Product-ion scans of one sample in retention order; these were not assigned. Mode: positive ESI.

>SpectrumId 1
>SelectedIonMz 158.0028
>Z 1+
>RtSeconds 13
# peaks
55.935 : 6
78.997 : 5
90.977 : 15
97.008 : 35
102.022 : 5
106.992 : 36
117.991 : 27
125.003 : 100
128.951 : 5
129.020 : 5
130.017 : 10
134.030 : 6
136.001 : 26
146.961 : 5

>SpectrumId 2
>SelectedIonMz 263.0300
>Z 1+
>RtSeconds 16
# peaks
80.948 : 100
205.069 : 51

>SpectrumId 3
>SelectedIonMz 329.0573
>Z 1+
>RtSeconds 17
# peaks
97.028 : 100
195.000 : 8
237.010 : 16
329.057 : 33

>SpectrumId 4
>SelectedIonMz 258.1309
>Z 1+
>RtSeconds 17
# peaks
154.969 : 4
155.068 : 100
171.063 : 22
258.131 : 17

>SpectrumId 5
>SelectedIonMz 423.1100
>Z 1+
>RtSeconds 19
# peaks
157.035 : 6
205.056 : 7
223.067 : 27
241.032 : 43
259.043 : 7
265.077 : 9
279.092 : 8
387.135 : 100
388.137 : 14

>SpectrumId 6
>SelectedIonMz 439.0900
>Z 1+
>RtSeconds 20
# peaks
98.975 : 10
116.986 : 5
158.997 : 9
161.012 : 9
177.007 : 4
179.023 : 15
197.033 : 4
221.033 : 30
223.066 : 5
239.044 : 84
257.010 : 24
257.053 : 7
275.020 : 20
351.078 : 5
403.113 : 100
404.116 : 6

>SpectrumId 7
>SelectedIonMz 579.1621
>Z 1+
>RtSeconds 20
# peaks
119.019 : 7
143.019 : 6
157.035 : 13
175.045 : 6
205.056 : 18
223.067 : 93
224.068 : 8
241.077 : 10
291.092 : 100
292.094 : 11
293.071 : 12
317.072 : 18
335.082 : 14
361.062 : 20
379.073 : 43
380.075 : 5
397.083 : 70
398.085 : 8

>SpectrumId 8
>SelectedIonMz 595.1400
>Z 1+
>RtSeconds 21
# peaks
98.975 : 8
116.986 : 4
158.997 : 8
161.012 : 9
179.023 : 15
221.034 : 33
239.044 : 100
257.055 : 8
307.070 : 14
309.049 : 10
351.060 : 9
395.050 : 28
413.061 : 54

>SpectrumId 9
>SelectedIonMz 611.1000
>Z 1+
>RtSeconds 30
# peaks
140.017 : 48
158.027 : 27
164.984 : 14
168.011 : 10
169.043 : 8
171.011 : 13
184.006 : 27
186.023 : 23
243.044 : 38
245.046 : 10
259.039 : 11
271.024 : 11
287.033 : 50
288.030 : 9
289.040 : 10
305.043 : 72
315.016 : 54
333.027 : 100

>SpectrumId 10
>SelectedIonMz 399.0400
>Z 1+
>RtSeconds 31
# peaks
120.066 : 12
180.012 : 6
187.045 : 19
213.099 : 4
239.076 : 12
257.086 : 9
283.066 : 17
301.076 : 100
302.079 : 13
319.088 : 7
376.007 : 4

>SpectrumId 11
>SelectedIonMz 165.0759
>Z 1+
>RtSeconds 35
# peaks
55.055 : 7
57.034 : 22
61.029 : 18
69.034 : 100
71.049 : 8
73.029 : 6
81.034 : 11
83.049 : 32
85.029 : 37
91.039 : 7
99.044 : 24
103.039 : 8
111.044 : 23
120.081 : 34
129.055 : 18
142.967 : 10
147.065 : 19
165.076 : 17

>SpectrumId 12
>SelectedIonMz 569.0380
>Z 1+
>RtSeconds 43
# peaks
87.029 : 6
141.019 : 28
179.036 : 8
193.001 : 7
231.030 : 8
235.061 : 13
266.972 : 7
357.674 : 9
375.073 : 100
376.076 : 8
455.029 : 35
456.023 : 7
487.124 : 7

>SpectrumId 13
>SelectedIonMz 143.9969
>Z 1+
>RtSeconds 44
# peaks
84.960 : 100
102.970 : 23
120.981 : 11
122.019 : 12

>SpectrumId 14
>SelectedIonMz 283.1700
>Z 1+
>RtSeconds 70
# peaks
87.044 : 4
89.060 : 100
133.086 : 44
152.032 : 13
154.084 : 5
177.112 : 5
239.149 : 12
255.015 : 16

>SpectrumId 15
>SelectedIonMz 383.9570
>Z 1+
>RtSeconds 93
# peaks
84.044 : 5
102.891 : 5
124.994 : 5
135.068 : 6
136.970 : 5
142.119 : 6
198.059 : 30
215.984 : 59
226.054 : 7
240.070 : 11
244.064 : 37
268.065 : 10
286.074 : 33
295.941 : 100
341.947 : 77

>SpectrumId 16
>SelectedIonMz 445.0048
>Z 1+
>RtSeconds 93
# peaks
91.057 : 5
155.997 : 7
174.008 : 35
192.019 : 7
239.006 : 7
241.992 : 7
243.000 : 22
257.016 : 26
280.031 : 17
298.041 : 100
316.052 : 22
333.974 : 8
342.032 : 19
351.984 : 8
360.043 : 39
379.978 : 5
403.978 : 31
421.989 : 51

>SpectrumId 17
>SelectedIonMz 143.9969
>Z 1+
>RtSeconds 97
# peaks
56.965 : 4
79.018 : 13
84.960 : 100
88.023 : 9
102.970 : 25
120.981 : 11
122.019 : 22

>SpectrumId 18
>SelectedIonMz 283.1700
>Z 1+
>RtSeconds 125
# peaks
89.060 : 100
133.086 : 49
177.112 : 5
197.012 : 11
239.148 : 5

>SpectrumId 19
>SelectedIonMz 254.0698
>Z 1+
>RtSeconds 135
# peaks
84.960 : 5
87.044 : 31
94.065 : 5
161.048 : 5
169.053 : 9
187.064 : 46
194.081 : 41
205.076 : 4
213.043 : 53
222.076 : 34
231.054 : 100
237.138 : 4
249.815 : 4

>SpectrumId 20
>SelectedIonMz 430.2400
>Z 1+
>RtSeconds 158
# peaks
89.060 : 5
136.062 : 8
176.093 : 100
221.155 : 4
290.162 : 16
412.234 : 12

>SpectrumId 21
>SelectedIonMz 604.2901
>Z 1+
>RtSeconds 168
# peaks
76.022 : 13
137.096 : 29
153.073 : 15
162.022 : 19
179.049 : 26
231.044 : 6
233.059 : 13
233.190 : 7
261.185 : 23
279.195 : 100
280.198 : 10
308.090 : 9
311.167 : 7
336.199 : 6
354.210 : 22
439.226 : 6
457.237 : 39
458.240 : 6

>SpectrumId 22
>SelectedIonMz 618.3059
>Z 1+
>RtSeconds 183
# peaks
162.022 : 4
179.049 : 5
233.059 : 5
293.211 : 9
319.188 : 67
320.191 : 100
321.194 : 69
322.197 : 11
368.226 : 10
471.252 : 16

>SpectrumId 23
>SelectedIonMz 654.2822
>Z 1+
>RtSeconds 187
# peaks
76.022 : 13
95.049 : 12
149.096 : 10
162.022 : 18
163.112 : 8
177.033 : 8
179.049 : 39
223.133 : 21
233.059 : 9
275.200 : 12
293.211 : 100
294.215 : 10
308.091 : 27

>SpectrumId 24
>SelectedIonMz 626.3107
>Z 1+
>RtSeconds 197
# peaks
79.055 : 4
93.070 : 4
105.070 : 6
113.096 : 4
131.085 : 5
170.100 : 42
171.117 : 5
231.043 : 4
272.119 : 22
273.125 : 6
376.229 : 19
479.258 : 100
480.261 : 12

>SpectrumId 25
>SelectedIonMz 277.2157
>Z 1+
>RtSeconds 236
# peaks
67.055 : 17
69.070 : 29
79.054 : 28
81.070 : 64
83.086 : 27
93.070 : 58
95.085 : 41
107.086 : 38
109.101 : 32
111.080 : 17
121.101 : 36
133.101 : 37
135.080 : 37
147.117 : 31
149.096 : 40
221.154 : 44
235.170 : 28
277.213 : 100

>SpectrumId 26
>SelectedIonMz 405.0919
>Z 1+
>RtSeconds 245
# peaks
121.065 : 16
123.081 : 6
135.080 : 64
136.089 : 25
137.096 : 16
149.096 : 100
150.104 : 8
163.112 : 20
177.127 : 11
194.130 : 7
221.154 : 23
249.149 : 10
260.177 : 10
263.164 : 28
277.179 : 21
278.187 : 67
279.191 : 6
405.092 : 9

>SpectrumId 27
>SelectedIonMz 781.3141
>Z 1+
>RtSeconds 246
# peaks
161.057 : 83
189.088 : 4
247.129 : 4
289.141 : 19
290.185 : 6
303.156 : 5
317.172 : 16
318.180 : 21
359.220 : 35
445.085 : 100
446.088 : 6

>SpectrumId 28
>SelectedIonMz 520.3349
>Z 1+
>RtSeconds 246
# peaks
86.096 : 13
129.055 : 11
184.073 : 100
236.149 : 7

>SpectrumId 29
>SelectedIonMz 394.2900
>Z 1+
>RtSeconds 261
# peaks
81.070 : 100
85.101 : 53
93.070 : 50
95.086 : 95
101.060 : 65
105.070 : 52
107.086 : 72
109.101 : 85
119.085 : 60
121.101 : 69
123.117 : 56
129.055 : 69
133.101 : 55
147.117 : 57
165.128 : 47
171.117 : 46
181.086 : 49
303.231 : 48

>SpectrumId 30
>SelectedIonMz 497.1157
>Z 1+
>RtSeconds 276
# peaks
80.902 : 6
112.917 : 5
135.042 : 50
136.049 : 45
147.053 : 6
148.049 : 8
173.094 : 40
175.073 : 8
189.089 : 66
204.112 : 100
305.052 : 6
339.192 : 30
355.190 : 13
369.203 : 11
371.219 : 13
449.917 : 7
484.815 : 6

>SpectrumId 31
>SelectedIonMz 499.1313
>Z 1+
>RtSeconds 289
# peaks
136.050 : 32
165.089 : 6
191.105 : 23
206.128 : 100
341.209 : 4
357.204 : 5
371.220 : 12

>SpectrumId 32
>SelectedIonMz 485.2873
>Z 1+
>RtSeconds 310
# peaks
57.943 : 5
66.012 : 6
89.060 : 13
133.086 : 11
165.201 : 7
172.881 : 7
419.894 : 8
485.280 : 100

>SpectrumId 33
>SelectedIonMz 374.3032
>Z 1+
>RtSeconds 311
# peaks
80.948 : 27
130.852 : 5
164.931 : 4
303.697 : 4
374.303 : 100

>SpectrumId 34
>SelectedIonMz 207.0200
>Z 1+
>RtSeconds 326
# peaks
58.066 : 5
80.948 : 90
83.061 : 11
90.977 : 4
115.964 : 87
124.087 : 21
125.071 : 5
133.975 : 32
148.087 : 29
149.071 : 10
165.114 : 100
165.991 : 5
166.098 : 37
184.002 : 10
190.098 : 27

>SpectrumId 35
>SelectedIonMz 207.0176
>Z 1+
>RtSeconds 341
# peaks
80.948 : 60
83.061 : 13
115.964 : 32
124.087 : 24
133.975 : 11
148.087 : 27
149.071 : 8
165.114 : 100
166.098 : 25
190.098 : 18

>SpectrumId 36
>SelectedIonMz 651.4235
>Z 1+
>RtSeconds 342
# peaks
68.092 : 3
80.948 : 6
93.070 : 3
133.026 : 7
135.080 : 4
221.154 : 4
303.197 : 5
327.305 : 4
331.188 : 64
332.191 : 5
334.255 : 3
373.237 : 6
385.101 : 4
651.423 : 100

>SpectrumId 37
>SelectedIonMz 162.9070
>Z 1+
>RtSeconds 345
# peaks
90.976 : 7
121.016 : 100
121.076 : 4
122.071 : 14
123.079 : 6
139.027 : 96

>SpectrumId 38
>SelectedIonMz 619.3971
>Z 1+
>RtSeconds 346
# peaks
59.061 : 2
72.042 : 2
80.948 : 2
133.027 : 2
276.132 : 2
289.177 : 2
317.172 : 38
318.176 : 3
604.586 : 2
619.398 : 100

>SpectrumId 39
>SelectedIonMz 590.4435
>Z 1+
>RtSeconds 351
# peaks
80.948 : 4
221.154 : 100
222.157 : 9
277.179 : 22
279.196 : 11
295.189 : 4

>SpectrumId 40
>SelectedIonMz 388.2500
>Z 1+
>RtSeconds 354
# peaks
51.938 : 5
80.948 : 54
89.060 : 100
98.070 : 6
101.074 : 6
133.086 : 51
177.112 : 11
273.215 : 6
371.231 : 11

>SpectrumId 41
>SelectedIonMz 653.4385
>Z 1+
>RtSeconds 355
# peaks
56.965 : 5
110.904 : 6
317.172 : 41
344.405 : 7
444.222 : 7
621.413 : 100
622.412 : 15

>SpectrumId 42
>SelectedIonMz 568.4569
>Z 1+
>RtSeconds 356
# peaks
73.029 : 4
80.948 : 5
89.060 : 5
95.085 : 5
109.101 : 5
221.154 : 100
222.157 : 47
223.160 : 5
277.179 : 35
278.183 : 16
295.190 : 15

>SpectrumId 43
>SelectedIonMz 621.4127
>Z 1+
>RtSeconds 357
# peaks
135.080 : 3
221.154 : 12
277.181 : 7
291.194 : 3
299.162 : 4
317.172 : 63
318.176 : 4
335.183 : 9
621.412 : 100

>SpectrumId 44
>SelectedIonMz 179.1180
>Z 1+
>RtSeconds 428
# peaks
57.935 : 4
98.961 : 6
116.972 : 100
121.076 : 4
126.066 : 4
138.102 : 8
139.988 : 42
164.082 : 6
179.118 : 5

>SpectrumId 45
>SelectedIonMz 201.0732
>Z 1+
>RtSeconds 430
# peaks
62.982 : 6
128.143 : 14
149.096 : 7
160.075 : 9
178.960 : 8
201.073 : 100

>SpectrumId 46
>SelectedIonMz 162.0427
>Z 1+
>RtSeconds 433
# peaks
90.977 : 5
98.000 : 4
121.016 : 71
122.071 : 9
139.027 : 82
162.043 : 100

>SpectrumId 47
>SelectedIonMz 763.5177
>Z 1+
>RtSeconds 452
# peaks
59.061 : 40
60.045 : 11
101.071 : 100

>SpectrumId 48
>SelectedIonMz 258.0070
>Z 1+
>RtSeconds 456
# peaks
80.948 : 53
87.977 : 100
90.977 : 22
104.008 : 74
147.014 : 20
190.020 : 28
230.181 : 4

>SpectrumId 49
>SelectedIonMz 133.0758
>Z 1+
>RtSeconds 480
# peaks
62.929 : 9
64.928 : 36
86.097 : 4
88.005 : 3
89.002 : 66
90.001 : 12
97.009 : 3
98.007 : 53
99.006 : 9
107.013 : 4
110.060 : 5
117.960 : 17
119.957 : 3
121.966 : 4
123.964 : 37
133.076 : 100

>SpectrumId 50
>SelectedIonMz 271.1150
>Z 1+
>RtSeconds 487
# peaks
64.978 : 3
90.878 : 2
135.003 : 13
156.107 : 2
162.998 : 11
230.141 : 9
231.124 : 3
271.115 : 100

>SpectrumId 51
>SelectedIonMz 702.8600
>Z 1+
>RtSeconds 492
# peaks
90.977 : 42
158.964 : 48
226.952 : 100
294.938 : 5
362.927 : 17

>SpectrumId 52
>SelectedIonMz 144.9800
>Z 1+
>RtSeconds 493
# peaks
59.061 : 8
62.929 : 18
103.956 : 13
121.966 : 100

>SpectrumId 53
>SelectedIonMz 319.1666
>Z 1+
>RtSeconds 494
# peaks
113.964 : 5
159.969 : 4
198.854 : 15
216.865 : 6
226.849 : 12
244.860 : 41
254.844 : 56
255.845 : 6
272.855 : 100
273.856 : 11
277.859 : 4
295.870 : 8
319.166 : 41

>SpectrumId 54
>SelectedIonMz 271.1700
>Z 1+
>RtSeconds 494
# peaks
84.960 : 75
124.087 : 28
148.087 : 22
174.900 : 32
189.113 : 13
192.911 : 100
206.891 : 11
210.921 : 47
220.883 : 33
220.906 : 44
230.140 : 30
238.916 : 31
247.870 : 24
248.877 : 25
248.901 : 70
254.139 : 11
266.911 : 40
271.167 : 83

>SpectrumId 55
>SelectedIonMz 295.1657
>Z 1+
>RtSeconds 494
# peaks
80.948 : 5
84.960 : 11
107.060 : 20
148.087 : 30
172.087 : 11
208.884 : 7
213.115 : 10
213.889 : 6
231.877 : 4
231.900 : 23
232.870 : 7
235.870 : 6
248.851 : 7
249.887 : 9
253.881 : 14
254.139 : 16
271.845 : 11
295.166 : 100

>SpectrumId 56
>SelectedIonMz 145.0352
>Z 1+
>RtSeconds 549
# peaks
84.960 : 100
99.044 : 5
102.970 : 24
120.981 : 13
121.966 : 9
122.019 : 44

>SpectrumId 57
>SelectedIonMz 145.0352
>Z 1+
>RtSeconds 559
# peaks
84.960 : 100
99.044 : 4
102.970 : 25
120.981 : 12
121.966 : 8
122.019 : 43

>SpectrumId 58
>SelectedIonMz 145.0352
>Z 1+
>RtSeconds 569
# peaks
84.960 : 100
102.970 : 23
120.981 : 10
121.966 : 6
122.019 : 47

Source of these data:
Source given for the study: environmental samples
Instrument: Q Exactive
Preparation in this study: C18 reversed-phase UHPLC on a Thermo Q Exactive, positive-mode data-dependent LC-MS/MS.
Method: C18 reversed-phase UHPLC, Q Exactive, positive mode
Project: EMP 500 Metabolomics
Keywords: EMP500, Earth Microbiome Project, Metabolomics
